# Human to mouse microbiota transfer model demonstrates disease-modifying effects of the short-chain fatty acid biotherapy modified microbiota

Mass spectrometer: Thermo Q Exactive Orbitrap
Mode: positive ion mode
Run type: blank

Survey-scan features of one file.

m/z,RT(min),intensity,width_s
937.778,11.58,1.1e5,7
581.836,11.58,9.3e4,7
187.108,11.58,8.8e4,6
128.964,11.60,1.5e5,12
129.066,11.60,1.4e5,94
372.250,11.60,1.2e5,45
175.080,11.60,1.1e5,7
236.150,11.60,9.7e4,17
155.107,11.60,8.1e4,7
215.095,11.61,2.4e5,163
128.971,11.61,1.8e5,7
128.939,11.61,1.6e5,31
990.754,11.61,9.6e4,23
324.228,11.61,9.5e4,9
472.379,11.63,1.2e5,22
698.791,11.63,1.1e5,21
480.822,11.63,9.6e4,12
252.159,11.63,8.7e4,22
197.129,11.64,1.0e5,36
135.044,11.64,9.5e4,7
227.199,11.64,9.4e4,15
326.281,11.64,7.5e4,9
212.140,11.66,1.6e5,4
705.839,11.66,1.4e5,10
198.186,11.66,1.3e5,8
302.566,11.66,1.1e5,7
124.004,11.66,1.0e5,15
203.107,11.66,9.2e4,22
232.130,11.66,7.8e4,12
254.125,11.66,7.6e4,8
253.082,11.68,1.1e5,49
224.092,11.68,1.1e5,18
257.100,11.68,1.1e5,21
188.092,11.68,8.3e4,5
137.046,11.69,1.2e5,16
360.182,11.69,1.1e5,120
633.849,11.69,1.1e5,19
850.787,11.69,1.1e5,7
105.042,11.69,9.6e4,8
137.060,11.69,9.4e4,16
